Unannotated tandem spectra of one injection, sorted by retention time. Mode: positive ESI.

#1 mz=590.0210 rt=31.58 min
110.0716, 999 / 129.1039, 382 / 120.0822, 345 / 111.0750, 147 / 191.0884, 145 /
103.0522, 137 / 131.0867, 110 / 126.0874, 109 / 341.1445, 105 / 102.0583, 99 /
159.0877, 94 / 353.3484, 92 / 123.0768, 87 / 110.1387, 85 / 445.1798, 84 /
116.0735, 77 / 248.1463, 73 / 157.1251, 63 / 183.1164, 63 / 530.2880, 62 /
195.0897, 62 / 480.2663, 61

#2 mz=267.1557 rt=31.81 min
109.0632, 999 / 117.0732, 956 / 142.0758, 922 / 107.0831, 908 / 131.0871, 899 /
123.0745, 864 / 152.9031, 810 / 120.0772, 648 / 120.9748, 618 / 153.0027, 559 /
156.0845, 502 / 105.0321, 490 / 123.0966, 478 / 183.0887, 474 / 105.0677, 455 /
129.0764, 453 / 141.0639, 442 / 145.0907, 425 / 127.9554, 402 / 150.9088, 400 /
164.0575, 399 / 115.0555, 392

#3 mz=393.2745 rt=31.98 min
123.0562, 999 / 124.0554, 145 / 106.0280, 128 / 123.1531, 65 / 135.1112, 55

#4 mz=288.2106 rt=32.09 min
121.0995, 999 / 107.0882, 665 / 109.0948, 596 / 123.0744, 465 / 109.0677, 463 /
119.0900, 383 / 111.0796, 335 / 123.1155, 308 / 178.1255, 260 / 117.0636, 251 /
132.0962, 238 / 108.0864, 201 / 200.1303, 194 / 137.1210, 189 / 128.9713, 187 /
105.0684, 174 / 117.0821, 160 / 153.0487, 159 / 143.0468, 158 / 169.9599, 154 /
122.1084, 152 / 134.9865, 150

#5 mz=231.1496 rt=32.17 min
146.9597, 999 / 118.0638, 918 / 120.0776, 834 / 111.0777, 427 / 133.0861, 367 /
201.0982, 341 / 130.0579, 335 / 105.0352, 316 / 129.0586, 312 / 132.0783, 309 /
111.0450, 303 / 104.0482, 295 / 187.0871, 291 / 145.0812, 283 / 108.0802, 266 /
146.0824, 256 / 117.0782, 245 / 175.0362, 228 / 106.0593, 227 / 122.0579, 221 /
134.8833, 215 / 174.9459, 214

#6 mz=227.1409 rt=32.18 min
144.9602, 999 / 105.0682, 587 / 109.0691, 437 / 168.0727, 410 / 100.9278, 375 /
100.9515, 361 / 172.9541, 360 / 122.9446, 357 / 123.0776, 354 / 107.0901, 346 /
120.0872, 320 / 121.0540, 307 / 109.0969, 256 / 120.9538, 250 / 133.0708, 237 /
172.0700, 221 / 121.0714, 218 / 100.9730, 214 / 101.9667, 213 / 106.9483, 210 /
110.0635, 167 / 108.9842, 155

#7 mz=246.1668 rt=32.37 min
100.9280, 999 / 105.0714, 925 / 109.0615, 775 / 109.0968, 677 / 111.0379, 484 /
120.9063, 469 / 111.9251, 440 / 117.9185, 434 / 121.0994, 422 / 110.1088, 373 /
122.9380, 358 / 159.0597, 357 / 145.0958, 329 / 123.0660, 306 / 103.0001, 278 /
140.9641, 277 / 202.0607, 270 / 228.1436, 261 / 119.0794, 258 / 115.0492, 251 /
128.8658, 235 / 108.0508, 225

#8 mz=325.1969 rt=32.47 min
109.0665, 999 / 121.0990, 857 / 123.0874, 735 / 109.9837, 547 / 119.0889, 519 /
111.0785, 514 / 207.0898, 382 / 137.0940, 337 / 163.0675, 332 / 130.0750, 305 /
311.1338, 303 / 145.0942, 302 / 123.8961, 300 / 200.9135, 281 / 107.0805, 277 /
139.0730, 270 / 141.0572, 268 / 165.0795, 265 / 142.0484, 251 / 175.1115, 251 /
151.0127, 246 / 147.1215, 237

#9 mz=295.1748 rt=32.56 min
105.0690, 999 / 119.0841, 915 / 120.8795, 696 / 107.0895, 633 / 109.0686, 580 /
114.9528, 563 / 137.0592, 532 / 123.0799, 502 / 166.9070, 480 / 124.0848, 446 /
152.9008, 444 / 127.0589, 416 / 109.0965, 398 / 121.0350, 387 / 121.0983, 372 /
125.0916, 349 / 165.1188, 336 / 250.1622, 327 / 149.0988, 314 / 121.0593, 313 /
151.0172, 308 / 178.9057, 304

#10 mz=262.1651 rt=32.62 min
151.0484, 999 / 152.0611, 887 / 107.0844, 857 / 145.0949, 779 / 109.0636, 745 /
153.0717, 723 / 113.9711, 706 / 105.0653, 691 / 120.0093, 682 / 129.0667, 553 /
120.9534, 432 / 174.1008, 425 / 105.0884, 408 / 118.0761, 403 / 132.8951, 400 /
111.0793, 394 / 144.9080, 392 / 130.0227, 391 / 106.0318, 389 / 138.9160, 384 /
131.0798, 362 / 144.0175, 358

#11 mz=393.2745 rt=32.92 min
123.0561, 999 / 106.0297, 178 / 158.0996, 101 / 121.0342, 90 / 109.1001, 89 /
109.0716, 67 / 167.0580, 58 / 145.0644, 49 / 312.7755, 44 / 111.0802, 42

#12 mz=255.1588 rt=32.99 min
172.9543, 999 / 144.9606, 831 / 146.9566, 172 / 108.9807, 167 / 174.9550, 160 /
119.0835, 87 / 120.0843, 74 / 116.9977, 71 / 107.0829, 56 / 121.0581, 55 /
173.0515, 52 / 145.9601, 52 / 105.0662, 51 / 123.0795, 50 / 121.0985, 50 /
173.0763, 49 / 146.9912, 47 / 173.9589, 44 / 137.0837, 43 / 120.9482, 43

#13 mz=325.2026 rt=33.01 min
109.0960, 999 / 123.0836, 629 / 121.1036, 357 / 140.9520, 342 / 149.0943, 328 /
105.0740, 309 / 112.0399, 307 / 160.1161, 286 / 140.9993, 286 / 119.0860, 286 /
131.0796, 279 / 110.0682, 270 / 147.1111, 270 / 111.0704, 269 / 201.0546, 266 /
111.0449, 253 / 159.1147, 252 / 107.0811, 238 / 201.9628, 218 / 124.0733, 205 /
139.0712, 198 / 135.0733, 176

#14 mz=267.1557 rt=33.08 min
133.1025, 999 / 101.0545, 615 / 105.0626, 486 / 113.9427, 393 / 113.0783, 263 /
151.0715, 238 / 181.0740, 236 / 211.0821, 223 / 123.0785, 203 / 109.1160, 200 /
137.0462, 199 / 136.0887, 197 / 121.1102, 185 / 124.1007, 180 / 121.0690, 179 /
126.9431, 177 / 156.0992, 170 / 139.0998, 163 / 142.0717, 150 / 114.8741, 148 /
194.1070, 143 / 110.9447, 134

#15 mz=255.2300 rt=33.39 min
144.9599, 999 / 172.9552, 909 / 146.9585, 219 / 108.9827, 193 / 105.0690, 157 /
174.9546, 145 / 123.0800, 129 / 119.0868, 98 / 173.9614, 95 / 107.0864, 84 /
109.0973, 82 / 121.0876, 68 / 145.9642, 68 / 145.0647, 57 / 145.1017, 54 /
173.1067, 50 / 118.0748, 45 / 117.0736, 44 / 132.0791, 44 / 127.0535, 43 /
130.0784, 41 / 108.0841, 40

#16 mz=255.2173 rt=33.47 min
172.9549, 999 / 144.9600, 849 / 174.9525, 237 / 107.0844, 205 / 105.0705, 202 /
146.9557, 160 / 108.9833, 125 / 119.0876, 111 / 109.1003, 107 / 123.0825, 96 /
145.9628, 94 / 137.0997, 73 / 121.0991, 68 / 133.0950, 56 / 144.0893, 52 /
173.9622, 51 / 129.0695, 50 / 111.0778, 49 / 117.0685, 43

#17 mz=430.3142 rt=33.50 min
133.1037, 999 / 145.0972, 602 / 119.0837, 600 / 109.0997, 560 / 107.0834, 472 /
121.0993, 454 / 147.1191, 406 / 123.0706, 381 / 101.0577, 350 / 125.0908, 322 /
111.0723, 319 / 144.0997, 298 / 131.0833, 282 / 105.0722, 267 / 149.1295, 262 /
199.1497, 249 / 135.0427, 234 / 213.1510, 228 / 165.0825, 222 / 135.1188, 211 /
221.1418, 211 / 191.0757, 195

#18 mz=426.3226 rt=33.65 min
355.2649, 999 / 159.1157, 786 / 145.1007, 759 / 199.1468, 713 / 119.0847, 674 /
105.0701, 666 / 107.0853, 599 / 213.1637, 595 / 147.1165, 450 / 133.1015, 437 /
185.1315, 425 / 161.1298, 404 / 356.2624, 402 / 227.1746, 393 / 131.0857, 335 /
109.1013, 314 / 239.1784, 294 / 171.1194, 280 / 157.1029, 245 / 121.1004, 244 /
209.1302, 242 / 254.2010, 235

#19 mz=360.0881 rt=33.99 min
172.9555, 999 / 174.9527, 683 / 125.1072, 260 / 144.9607, 138 / 146.9570, 105 /
173.9581, 77 / 126.0961, 61

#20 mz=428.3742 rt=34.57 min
309.2775, 999 / 310.2845, 169 / 109.1021, 166 / 107.0866, 135 / 283.2625, 119 /
121.1047, 90 / 144.1039, 87 / 165.0871, 80 / 135.1160, 77 / 111.0812, 64 /
111.1135, 59 / 119.0842, 53 / 105.0735, 51 / 101.0592, 51 / 311.2865, 48 /
123.1135, 47 / 109.0682, 45 / 133.1040, 43 / 110.1064, 43 / 137.1276, 42 /
151.1465, 41 / 137.0961, 40

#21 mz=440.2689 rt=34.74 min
101.0243, 999 / 180.9800, 413 / 117.0197, 370 / 134.9757, 340 / 100.0120, 187 /
109.0970, 130 / 162.9688, 123 / 109.0610, 104 / 119.0839, 96 / 123.1172, 83 /
159.1194, 80 / 171.1158, 72 / 173.1311, 57 / 110.1009, 56 / 191.1416, 52 /
199.0884, 46 / 105.0688, 46 / 137.0975, 45 / 101.1064, 45 / 115.0493, 44 /
111.0456, 43 / 182.9784, 41

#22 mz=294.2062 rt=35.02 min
161.0950, 999 / 105.0707, 326 / 137.0623, 297 / 133.1036, 295 / 162.0979, 221 /
165.0575, 161 / 109.1000, 149 / 179.1089, 118 / 107.0851, 118 / 146.0703, 102 /
119.0855, 100 / 123.0785, 88 / 121.0979, 77 / 122.0663, 75 / 160.0862, 70 /
147.1160, 69 / 135.0790, 59 / 142.0764, 58 / 109.0663, 57 / 147.0782, 56 /
121.0632, 56 / 106.0766, 54

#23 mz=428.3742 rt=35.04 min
311.2932, 999 / 144.1033, 815 / 312.3028, 125 / 129.0757, 118 / 109.1035, 89 /
145.1013, 82

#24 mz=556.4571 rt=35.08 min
283.2616, 999 / 199.1328, 727 / 284.2675, 234 / 109.1003, 155 / 200.1372, 86

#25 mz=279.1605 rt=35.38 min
149.0233, 999 / 121.0287, 434 / 150.0267, 107 / 122.0321, 45

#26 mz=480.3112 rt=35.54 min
104.1069, 999 / 184.0714, 927 / 125.0004, 370 / 109.1026, 122 / 121.0997, 87 /
185.0748, 70 / 135.1137, 61 / 111.0782, 53 / 139.1089, 52 / 135.1315, 44 /
147.1075, 43 / 125.0983, 43 / 105.1101, 42 / 105.0667, 41

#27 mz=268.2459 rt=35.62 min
117.0634, 999 / 105.0653, 818 / 108.0911, 679 / 191.1454, 638 / 121.0936, 585 /
127.0483, 551 / 123.1144, 470 / 125.0981, 458 / 176.0637, 413 / 101.0582, 384 /
109.1003, 369 / 186.0906, 369 / 133.0601, 356 / 116.0528, 330 / 220.1239, 306 /
106.0447, 284 / 183.0927, 277 / 142.0793, 267 / 109.0054, 221 / 208.0907, 211 /
103.0966, 207 / 195.1084, 206

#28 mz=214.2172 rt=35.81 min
128.0575, 999 / 107.0680, 605 / 129.0677, 403 / 125.0921, 400 / 143.0733, 392 /
166.9792, 345 / 105.0651, 338 / 107.1060, 307 / 132.0845, 292 / 115.0453, 267 /
139.0815, 261 / 152.0629, 247 / 155.9550, 230 / 117.0693, 213 / 158.1300, 202 /
139.1120, 197 / 117.1058, 188

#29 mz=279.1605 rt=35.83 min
149.0223, 999 / 121.0291, 368 / 162.9451, 191 / 118.9206, 177 / 104.1079, 132 /
135.9223, 99 / 112.9913, 98 / 150.0259, 84 / 136.9301, 68 / 122.0292, 55 /
102.9241, 54 / 125.0014, 53 / 165.0436, 50 / 166.0606, 42

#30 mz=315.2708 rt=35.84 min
133.1019, 999 / 210.8573, 899 / 104.1105, 894 / 159.9718, 815 / 123.1110, 714 /
117.9609, 680 / 117.0716, 639 / 109.1031, 622 / 119.0836, 593 / 265.2081, 483 /
100.9516, 460 / 103.9518, 435 / 120.9661, 423 / 145.0998, 417 / 148.0799, 409 /
160.1003, 401 / 137.0910, 394 / 131.0874, 392 / 106.0751, 391 / 109.1213, 377 /
129.0649, 376 / 235.1011, 362

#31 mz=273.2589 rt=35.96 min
105.0710, 999 / 225.1285, 931 / 131.0848, 700 / 102.9401, 525 / 197.1274, 485 /
119.0832, 461 / 129.0726, 442 / 232.0957, 420 / 142.0775, 411 / 128.0554, 362 /
172.1190, 362 / 117.0693, 338 / 100.9928, 337 / 212.1568, 327 / 107.0911, 319 /
185.0994, 316 / 145.0635, 304 / 244.0889, 304 / 148.1057, 281 / 230.0768, 280 /
179.1079, 280 / 143.0843, 278

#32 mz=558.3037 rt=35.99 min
104.1059, 999 / 105.1107, 256 / 109.0997, 206 / 107.0827, 143 / 103.0339, 112 /
123.1159, 97 / 209.0295, 95 / 133.1016, 93 / 110.0672, 93 / 123.0737, 77 /
122.0941, 72 / 282.0393, 65 / 129.0761, 63 / 184.0700, 61 / 121.1007, 60 /
285.0394, 59 / 207.0390, 58 / 173.1237, 55 / 251.2336, 54 / 124.9940, 52 /
159.1136, 51 / 127.1162, 49

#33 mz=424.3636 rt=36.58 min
133.0892, 999 / 109.0639, 800 / 111.0473, 799 / 258.1808, 773 / 107.0918, 549 /
149.0197, 520 / 162.9396, 470 / 149.1301, 467 / 106.9878, 451 / 101.0608, 440 /
163.0168, 431 / 166.0671, 430 / 159.0401, 406 / 100.0770, 383 / 121.1009, 350 /
117.0884, 344 / 105.0719, 340 / 179.1402, 327 / 121.0615, 318 / 110.9701, 311 /
123.0949, 305 / 309.2675, 304

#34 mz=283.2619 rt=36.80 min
107.0853, 999 / 121.1019, 424 / 109.1026, 423 / 105.0692, 365 / 190.9992, 263 /
119.0827, 200 / 135.1155, 192 / 207.0278, 184 / 178.9940, 160 / 111.0818, 158 /
125.1024, 130 / 175.1087, 125 / 130.0665, 121 / 207.0835, 110 / 106.0745, 106 /
132.0675, 102 / 170.0336, 101 / 206.0905, 97 / 120.0815, 92 / 147.1093, 89 /
132.0871, 88 / 251.9813, 86

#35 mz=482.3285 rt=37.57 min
104.1058, 999 / 184.0693, 486 / 124.9999, 447 / 171.1152, 112 / 111.0465, 93 /
162.9456, 80 / 166.0568, 79 / 163.0161, 72 / 137.9882, 68 / 109.1071, 65 /
188.0220, 64 / 170.0862, 64 / 119.0845, 64 / 341.3049, 64 / 111.1125, 63 /
322.8018, 62 / 310.3014, 62 / 339.2032, 61 / 163.0762, 61 / 166.0792, 58 /
117.0690, 57 / 266.1089, 53

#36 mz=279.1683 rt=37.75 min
149.0220, 999 / 121.0302, 317 / 150.0218, 191 / 118.9193, 142 / 104.1071, 131 /
122.0327, 108 / 148.9178, 106 / 124.9976, 104 / 156.8613, 103 / 162.9453, 102 /
117.9625, 102 / 121.9485, 100 / 100.9913, 100 / 121.0999, 98 / 105.0691, 92 /
166.0600, 90 / 132.0836, 74 / 159.1150, 70 / 105.1018, 69 / 146.9686, 66 /
149.1158, 64 / 131.0967, 64

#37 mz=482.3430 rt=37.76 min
104.1039, 999 / 184.0734, 410 / 125.0002, 294 / 133.0982, 148 / 105.1071, 145 /
309.1375, 115 / 102.0862, 106 / 222.0187, 82 / 159.8634, 81 / 277.9242, 80 /
238.9565, 80 / 342.3022, 77 / 381.1628, 75 / 111.0345, 73 / 149.0590, 72 /
157.0909, 71 / 133.1290, 68 / 116.9877, 67 / 163.0944, 65 / 294.0642, 65 /
269.1281, 62 / 269.2470, 59

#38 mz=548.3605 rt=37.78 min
184.0727, 999 / 104.1077, 311 / 125.0001, 102 / 185.0741, 98 / 140.9547, 88 /
124.0780, 83 / 204.1518, 74 / 122.9628, 68 / 105.0686, 68 / 107.0863, 67 /
247.9583, 62 / 109.1032, 62 / 269.8730, 62 / 166.0616, 61 / 186.0788, 56 /
305.1316, 56 / 184.1609, 56 / 163.0155, 54 / 308.1738, 53 / 131.0835, 51 /
121.0997, 51 / 533.4201, 50

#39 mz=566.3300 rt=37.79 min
104.1077, 999 / 246.0487, 753 / 433.2225, 475 / 184.0750, 269 / 222.9925, 250 /
313.3667, 199 / 282.0724, 177 / 105.1103, 175 / 492.3003, 172 / 430.3276, 163 /
243.0022, 154 / 168.9866, 148 / 284.0574, 129 / 233.0075, 124 / 366.1446, 120 /
186.9615, 113 / 162.9437, 107 / 433.1705, 106 / 433.3317, 105 / 199.9680, 105 /
166.0643, 96 / 247.0504, 92

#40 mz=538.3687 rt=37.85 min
104.1066, 999 / 184.0738, 959 / 405.1968, 646 / 417.1884, 255 / 124.9974, 174 /
222.9940, 143 / 246.0468, 141 / 406.1985, 125 / 345.1887, 75 / 228.0275, 73 /
185.0743, 73 / 464.2625, 72 / 282.0665, 71 / 105.1090, 65 / 202.0162, 51 /
230.0827, 51 / 284.0626, 48 / 178.9710, 40 / 405.3111, 40

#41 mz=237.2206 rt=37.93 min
105.0671, 999 / 161.0573, 887 / 101.0025, 872 / 121.1009, 828 / 152.8784, 743 /
123.0576, 743 / 101.0565, 701 / 137.0852, 657 / 160.1030, 599 / 132.0880, 578 /
194.0745, 574 / 166.0564, 548 / 130.9829, 533 / 140.0385, 528 / 130.9997, 446 /
138.9444, 438 / 164.1022, 430 / 130.0526, 429 / 138.9192, 382 / 155.1108, 377 /
160.9906, 348 / 152.9223, 342

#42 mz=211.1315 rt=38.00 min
105.0736, 999 / 104.9532, 718 / 127.0486, 654 / 106.9163, 505 / 127.0822, 441 /
119.0880, 412 / 117.0684, 407 / 119.9728, 381 / 182.9231, 364 / 152.0560, 326 /
108.9570, 296 / 115.0573, 296 / 131.9305, 272 / 120.9531, 269 / 101.0030, 261 /
129.0588, 224 / 104.0500, 215 / 206.0388, 208 / 139.0791, 201 / 104.9794, 191 /
158.0536, 186 / 168.0541, 185

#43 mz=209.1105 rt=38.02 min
107.0529, 999 / 101.0344, 871 / 105.0365, 842 / 104.0064, 824 / 110.0747, 617 /
119.0868, 605 / 193.1232, 519 / 119.0428, 505 / 123.0523, 492 / 121.0834, 479 /
196.0964, 430 / 117.1366, 422 / 131.0536, 414 / 182.0980, 370 / 138.0304, 364 /
120.0738, 359 / 101.0585, 341 / 103.0304, 329 / 121.1100, 314 / 111.9749, 284 /
108.0587, 282 / 109.0695, 272

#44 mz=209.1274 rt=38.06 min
120.9575, 999 / 120.0785, 937 / 201.9823, 775 / 121.0855, 733 / 109.0628, 657 /
102.9942, 656 / 105.0692, 528 / 147.0476, 454 / 103.9519, 395 / 105.0376, 354 /
123.1114, 344 / 135.0558, 336 / 138.9660, 335 / 163.0083, 326 / 102.0365, 311 /
129.0425, 311 / 132.0860, 249 / 154.8416, 245 / 101.9674, 243 / 121.9952, 242 /
103.9849, 238 / 104.0593, 235

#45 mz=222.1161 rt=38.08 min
103.0524, 999 / 107.0477, 599 / 102.9978, 486 / 160.1114, 318 / 118.0375, 296 /
107.0736, 281 / 139.0521, 257 / 120.0519, 253 / 108.0894, 239 / 135.0514, 216 /
119.0446, 210 / 105.0657, 199 / 121.0901, 187 / 121.0003, 182 / 123.0584, 181 /
106.0594, 180 / 192.0805, 176 / 116.9856, 174 / 145.0842, 168 / 134.1058, 152 /
125.0551, 149 / 177.0474, 139

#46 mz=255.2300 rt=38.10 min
135.0765, 999 / 172.9568, 813 / 144.9576, 644 / 116.9928, 534 / 120.9583, 534 /
105.0681, 448 / 117.0653, 429 / 111.1414, 416 / 135.0361, 359 / 101.0185, 330 /
136.0724, 323 / 127.9437, 307 / 123.0746, 283 / 144.0839, 276 / 111.0735, 267 /
150.0866, 266 / 138.9688, 244 / 109.0626, 226 / 112.9658, 220 / 119.0915, 212 /
129.0634, 206 / 110.9056, 202

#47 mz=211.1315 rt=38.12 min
131.9295, 999 / 116.0463, 826 / 109.0632, 660 / 107.0924, 490 / 100.9214, 479 /
140.0456, 451 / 107.0132, 446 / 131.0654, 443 / 122.0165, 418 / 103.9405, 403 /
120.9524, 383 / 129.8689, 334 / 113.9382, 280 / 141.9921, 271 / 166.9139, 258 /
135.0636, 246 / 118.0388, 245 / 194.0610, 241 / 113.9605, 223 / 113.0421, 207 /
133.1082, 197 / 134.8983, 184

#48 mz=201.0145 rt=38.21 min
114.9544, 999 / 106.0364, 930 / 120.9557, 554 / 116.9669, 539 / 122.9379, 492 /
122.9025, 484 / 156.0740, 483 / 107.0708, 465 / 146.0918, 421 / 119.0720, 363 /
104.0124, 360 / 109.9573, 312 / 108.0555, 289 / 100.9363, 288 / 117.0008, 258 /
121.0078, 228 / 143.0663, 225 / 117.0562, 212 / 117.0741, 197 / 121.0634, 185 /
106.0727, 167 / 145.0965, 162

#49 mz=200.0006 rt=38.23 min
116.9901, 999 / 168.9053, 517 / 108.0714, 490 / 145.0513, 488 / 140.9447, 484 /
158.0763, 442 / 102.0454, 432 / 112.0726, 390 / 114.9586, 339 / 170.0883, 269 /
128.0554, 265 / 112.1056, 229 / 194.8849, 217 / 116.0612, 208 / 101.9299, 195 /
101.9522, 179 / 140.9864, 167 / 115.0340, 165 / 105.0747, 159 / 194.9130, 158 /
131.0911, 158 / 112.9373, 151

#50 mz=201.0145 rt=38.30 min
100.9294, 999 / 119.0584, 874 / 112.9651, 839 / 143.8936, 657 / 120.0445, 612 /
115.0530, 582 / 114.9656, 504 / 113.9642, 475 / 134.0783, 456 / 102.0524, 448 /
108.0408, 380 / 104.9698, 373 / 145.0831, 359 / 154.0539, 353 / 128.0450, 349 /
100.9620, 293 / 127.8615, 287 / 100.0457, 274 / 102.0853, 269 / 120.0813, 246 /
143.9640, 202 / 148.0928, 202

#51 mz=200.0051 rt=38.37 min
108.0546, 999 / 128.0522, 867 / 115.9441, 653 / 110.9266, 377 / 106.0630, 334 /
114.9785, 313 / 149.9378, 312 / 143.0666, 293 / 100.9375, 247 / 109.0659, 225 /
103.0019, 209 / 114.9600, 189 / 155.0741, 183 / 108.0041, 168 / 107.0454, 161 /
103.9809, 158 / 105.0638, 157 / 124.9513, 145 / 146.0876, 140 / 184.9482, 135 /
117.0190, 132 / 109.1457, 131

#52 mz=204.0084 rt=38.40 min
113.9646, 999 / 132.0724, 924 / 160.1033, 723 / 144.0834, 712 / 102.9999, 711 /
115.0353, 678 / 121.0181, 557 / 101.0149, 528 / 118.9177, 522 / 100.9330, 515 /
117.0434, 491 / 118.9332, 428 / 160.1356, 389 / 112.9568, 319 / 123.0755, 310 /
101.0522, 269 / 105.0391, 255 / 128.0609, 232 / 106.1087, 232 / 118.0604, 225 /
128.1393, 218 / 122.9091, 216

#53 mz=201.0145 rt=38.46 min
117.9905, 999 / 156.0650, 918 / 103.9460, 635 / 112.8992, 552 / 116.9706, 551 /
104.9541, 494 / 115.0479, 454 / 123.0867, 428 / 106.0311, 420 / 118.0271, 297 /
120.9206, 252 / 139.0508, 236 / 138.9462, 235 / 101.9589, 224 / 120.9487, 204 /
108.1112, 183 / 104.9861, 179 / 117.0236, 177 / 194.2089, 176 / 138.9172, 170 /
100.9414, 169 / 128.0549, 169

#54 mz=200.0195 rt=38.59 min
114.9786, 999 / 107.0888, 450 / 124.9005, 442 / 108.0414, 390 / 156.0721, 360 /
100.8926, 335 / 128.0609, 330 / 103.0337, 297 / 128.0905, 260 / 125.8672, 240 /
100.9318, 236 / 144.0912, 230 / 113.9623, 190 / 100.9678, 168 / 170.0201, 156 /
108.0763, 155 / 113.9859, 142 / 105.0618, 136 / 115.0714, 131 / 152.0832, 130 /
117.0372, 130 / 158.9357, 130

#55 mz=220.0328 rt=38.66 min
107.0522, 999 / 145.0924, 605 / 108.0556, 578 / 146.0950, 519 / 116.9899, 423 /
160.1108, 387 / 131.0692, 331 / 121.0850, 303 / 114.9749, 298 / 176.0465, 290 /
166.0667, 288 / 130.9495, 284 / 162.1258, 275 / 105.0308, 240 / 118.0336, 231 /
112.9903, 223 / 130.9896, 216 / 118.9211, 212 / 135.0443, 210 / 108.0866, 204 /
192.0855, 199 / 139.0520, 199

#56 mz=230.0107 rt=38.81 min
100.9308, 999 / 134.8912, 396 / 126.0825, 385 / 114.0262, 273 / 120.9501, 246 /
133.8862, 245 / 132.8965, 178 / 131.9314, 163 / 104.9517, 161 / 114.9481, 160 /
107.0866, 154 / 135.8805, 147 / 122.9398, 145 / 102.9669, 142 / 109.0741, 132 /
116.9500, 119 / 208.2138, 116 / 132.0914, 112 / 108.0847, 104 / 106.0690, 102 /
204.1779, 101 / 127.0655, 97

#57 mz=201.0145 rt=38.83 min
108.0435, 999 / 102.9437, 697 / 127.9977, 649 / 130.0451, 636 / 100.9310, 572 /
134.0527, 552 / 121.0325, 532 / 109.0300, 501 / 112.9552, 479 / 158.0960, 430 /
130.0945, 403 / 127.8705, 398 / 111.8964, 369 / 127.0628, 326 / 107.0891, 313 /
116.9963, 309 / 160.9559, 303 / 147.0776, 301 / 123.0800, 261 / 127.1429, 250 /
111.9590, 240 / 150.8960, 222

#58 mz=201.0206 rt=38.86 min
100.9319, 999 / 144.9126, 864 / 113.9647, 816 / 112.0330, 782 / 114.9582, 658 /
113.9900, 540 / 124.9973, 486 / 145.0882, 468 / 140.9141, 410 / 158.0830, 376 /
174.0808, 284 / 159.1451, 247 / 130.0168, 242 / 198.8067, 228 / 163.1490, 227 /
165.1734, 226 / 120.9532, 226 / 121.0890, 220 / 181.0227, 217 / 131.0453, 216 /
114.0370, 210

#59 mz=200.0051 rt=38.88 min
117.0591, 999 / 138.9327, 434 / 143.0528, 360 / 112.9532, 344 / 183.1464, 331 /
143.0785, 290 / 132.9740, 245 / 117.1091, 244 / 171.0888, 230 / 100.9276, 221 /
138.9072, 219 / 134.8804, 200 / 121.9550, 199 / 194.8560, 198 / 106.9575, 194 /
116.0555, 191 / 169.8631, 165 / 174.0728, 151 / 124.0940, 139 / 116.0797, 139 /
135.9994, 138 / 138.9880, 137

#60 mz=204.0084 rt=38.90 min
100.9280, 999 / 178.0655, 997 / 103.0269, 805 / 145.0852, 346 / 134.0910, 317 /
133.0850, 302 / 102.9956, 293 / 178.1012, 275 / 113.9235, 244 / 134.8885, 239 /
117.0427, 232 / 117.0688, 215 / 144.9395, 213 / 108.9663, 207 / 101.1269, 187 /
132.0811, 179 / 117.0136, 173 / 103.0821, 153 / 130.0271, 147 / 113.9542, 130 /
117.0944, 130 / 160.1191, 102

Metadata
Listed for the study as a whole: rat, mouse
Mass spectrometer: 6530 QTOF/MS
Preparation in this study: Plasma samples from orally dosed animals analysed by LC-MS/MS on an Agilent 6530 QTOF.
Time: 4 h
Material: plasma
Dataset: sildenafil oral dosing in vivo data at rat, mouse
Tags: sildenafil, in vivo, oral dosing, rat, mouse
MassIVE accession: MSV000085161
